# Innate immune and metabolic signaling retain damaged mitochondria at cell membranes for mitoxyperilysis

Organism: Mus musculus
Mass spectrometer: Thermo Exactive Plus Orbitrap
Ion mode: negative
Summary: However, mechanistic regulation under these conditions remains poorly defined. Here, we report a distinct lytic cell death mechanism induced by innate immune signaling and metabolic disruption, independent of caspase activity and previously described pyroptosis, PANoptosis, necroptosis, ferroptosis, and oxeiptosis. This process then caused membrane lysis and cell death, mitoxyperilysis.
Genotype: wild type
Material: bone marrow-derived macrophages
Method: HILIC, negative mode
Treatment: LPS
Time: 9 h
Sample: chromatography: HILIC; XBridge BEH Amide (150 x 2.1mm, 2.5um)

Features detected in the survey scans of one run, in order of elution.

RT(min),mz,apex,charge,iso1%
15.51,141.061,3.3e5,-,-
15.51,232.013,2.8e5,-,-
15.51,62.186,2.5e5,-,-
15.51,128.005,1.8e5,-,-
15.51,228.085,1.7e5,-,-
15.51,66.916,7.7e4,-,-
15.51,140.008,7.4e4,-,-
15.55,420.040,8.3e5,-,-
15.55,748.054,7.6e5,-,-
15.55,538.042,6.6e5,-,-
15.55,221.093,5.3e5,-,-
15.55,879.551,4.6e5,-,-
15.55,456.040,3.8e5,-,-
15.55,536.041,3.4e5,-,-
15.55,121.030,3.2e5,-,-
15.55,374.037,3.1e5,-,-
15.55,303.096,3.0e5,-,-
15.55,265.989,2.9e5,-,-
15.55,454.039,2.5e5,-,-
15.55,540.038,2.4e5,-,-
15.55,422.037,2.4e5,-,-
15.55,620.047,2.2e5,-,-
15.55,374.006,2.2e5,-,-
15.55,506.016,2.0e5,-,-
15.55,750.052,1.8e5,-,-
15.55,868.528,1.8e5,-,-
15.55,430.068,1.6e5,-,-
15.55,376.032,9.0e4,-,-
15.55,702.052,8.9e4,-,-
15.55,140.993,8.4e4,-,-
15.58,854.104,1.1e6,1,28
15.58,344.073,1.1e6,-,-
15.58,694.069,1.0e6,1,24
15.58,255.132,1.0e6,-,-
15.58,176.027,9.7e5,-,-
15.58,776.074,8.8e5,1,26
15.58,502.042,8.8e5,-,-
15.58,426.076,8.8e5,-,-
15.58,283.128,8.3e5,-,-
15.58,584.046,8.0e5,-,-
15.58,666.050,7.7e5,-,-
15.58,290.033,7.2e5,-,-
15.58,338.037,7.1e5,-,-
15.58,167.021,6.3e5,-,-
15.58,292.034,5.4e5,-,-
15.58,244.130,4.8e5,-,-
15.58,413.086,4.2e5,-,-
15.58,238.025,3.8e5,-,-
15.58,340.034,3.5e5,-,-
15.58,830.058,3.5e5,-,-
15.58,157.123,3.1e5,-,-
15.58,858.078,2.9e5,-,-
15.58,668.047,2.8e5,-,-
15.58,356.029,2.7e5,-,-
15.58,583.145,2.7e5,-,-
15.58,504.039,2.3e5,-,-
15.58,588.019,2.0e5,-,-
15.58,184.059,1.8e5,-,-
15.58,372.037,1.8e5,-,-
15.58,378.011,8.2e4,-,-
15.62,427.074,9.7e5,-,-
15.62,202.049,9.3e5,-,-
15.62,125.004,9.0e5,-,-
15.62,591.081,8.8e5,-,-
15.62,673.085,7.9e5,-,-
15.62,231.135,7.6e5,-,-
15.62,509.076,7.3e5,-,-
15.62,755.091,6.5e5,-,-
15.62,313.138,4.2e5,-,-
15.62,508.079,4.2e5,-,-
15.62,672.086,4.1e5,-,-
15.62,520.006,3.3e5,-,-
15.62,590.083,3.3e5,-,-
15.62,163.040,2.7e5,-,-
15.62,670.024,1.9e5,-,-
15.62,305.163,6.8e4,-,-
15.66,837.995,7.0e5,-,-
15.66,511.974,6.1e5,-,-
15.66,429.972,4.5e5,-,-
15.66,191.995,4.4e5,-,-
15.66,754.091,2.5e5,-,-
15.66,839.993,2.4e5,-,-
15.66,554.008,9.0e4,-,-
15.70,219.046,1.0e6,-,-
15.70,163.061,9.6e5,-,-
15.70,345.077,2.9e5,-,-
15.70,97.027,2.2e5,-,-
15.73,785.022,5.4e5,1,30
15.73,867.528,4.8e5,1,35
15.73,127.997,3.8e5,-,-
15.73,245.043,2.0e5,-,-
15.73,386.946,1.2e5,-,-
15.73,304.965,9.1e4,-,-
15.73,387.107,8.1e4,-,-
15.77,606.074,9.2e5,-,-
15.77,360.065,8.9e5,-,-
15.77,442.068,8.2e5,-,-
15.77,688.081,6.9e5,-,-
15.77,770.084,5.0e5,-,-
15.77,296.135,3.4e5,-,-
15.77,852.089,3.3e5,-,-
15.77,269.112,3.0e5,-,-
15.77,140.972,2.7e5,-,-
15.77,800.053,2.4e5,-,-
15.77,140.982,8.1e4,-,-
15.81,524.071,9.3e5,-,-
15.81,278.062,4.7e5,-,-
15.81,120.038,3.2e5,-,-
15.81,72.993,2.3e5,-,-
15.81,744.019,1.9e5,-,-
15.81,144.038,1.8e5,-,-
15.81,72.321,1.3e5,-,-
15.81,80.925,1.1e5,-,-
15.85,61.018,8.5e5,-,-
15.85,281.114,2.9e5,-,-
15.85,87.045,2.7e5,-,-
15.85,101.061,1.8e5,-,-
15.85,141.039,1.5e5,-,-
15.85,141.042,7.0e4,-,-
15.85,91.029,6.3e4,-,-
15.88,258.146,8.1e5,-,-
15.88,115.040,2.8e5,-,-
15.92,341.197,5.2e5,-,-
15.92,92.928,2.8e5,-,-
15.92,483.045,1.7e5,-,-
15.92,785.524,1.4e5,-,-
15.92,141.053,7.5e4,-,-
15.92,644.993,7.5e4,-,-
15.96,838.048,9.4e5,2,55
15.96,879.551,5.8e5,-,-
15.96,141.035,4.7e5,-,-
15.96,797.548,3.7e5,-,-
15.96,427.019,3.4e5,-,-
15.96,826.526,3.4e5,2,76
15.96,173.034,3.4e5,-,-
15.96,865.033,2.5e5,-,-
15.96,581.043,2.3e5,-,-
15.96,756.044,2.0e5,-,-
15.96,374.006,1.8e5,-,-
15.96,65.084,1.4e5,-,-
15.96,577.550,9.6e4,-,-
15.96,472.003,9.4e4,-,-
15.96,67.622,8.9e4,-,-
15.96,226.028,6.8e4,-,-
15.96,647.052,6.3e4,-,-
15.96,97.146,5.8e4,-,-
16.00,835.084,9.6e5,-,-
16.00,367.061,8.9e5,-,-
16.00,671.076,7.7e5,-,-
16.00,91.633,7.6e5,-,-
16.00,235.020,5.7e5,-,-
16.00,589.072,5.6e5,-,-
16.00,359.120,5.6e5,-,-
16.00,317.023,5.2e5,-,-
16.00,345.016,4.6e5,-,-
16.00,125.024,4.4e5,-,-
16.00,481.029,4.2e5,-,-
16.00,82.003,4.2e5,-,-
16.00,213.038,4.1e5,-,-
16.00,563.033,3.3e5,-,-
16.00,172.538,3.1e5,-,-
16.00,83.014,2.9e5,-,-
16.00,499.039,2.9e5,-,-
16.00,509.021,2.7e5,-,-
16.00,529.050,2.7e5,-,-
16.00,243.048,2.6e5,-,-
16.00,283.041,2.2e5,-,-
16.00,195.028,2.1e5,-,-
16.00,140.009,1.8e5,-,-
16.00,418.964,1.7e5,-,-
16.00,181.010,1.7e5,-,-
16.00,613.072,1.4e5,-,-
16.00,316.979,8.2e4,-,-
16.00,85.595,7.7e4,-,-
16.03,753.082,1.1e6,-,-
16.03,95.014,9.3e5,-,-
16.03,201.038,8.3e5,-,-
16.03,399.026,6.7e5,-,-
16.03,99.006,4.4e5,-,-
16.03,141.000,4.3e5,-,-
16.03,219.081,3.9e5,-,-
16.03,403.083,3.2e5,-,-
16.03,343.062,3.1e5,-,-
16.03,263.012,2.4e5,-,-
16.03,97.027,1.8e5,-,-
16.03,140.993,1.5e5,-,-
16.03,141.063,1.4e5,-,-
16.03,97.029,7.4e4,-,-
16.07,308.031,3.1e5,-,-
16.07,140.973,3.0e5,-,-
16.07,327.046,2.6e5,-,-
16.07,691.190,1.5e5,-,-
16.07,144.025,1.5e5,-,-
16.07,594.976,8.0e4,-,-
16.07,304.882,6.7e4,-,-
16.11,562.989,1.9e5,-,-
16.11,140.984,7.4e4,-,-
16.19,787.072,9.3e5,-,-
16.19,625.061,7.1e5,-,-
16.19,869.077,4.8e5,-,-
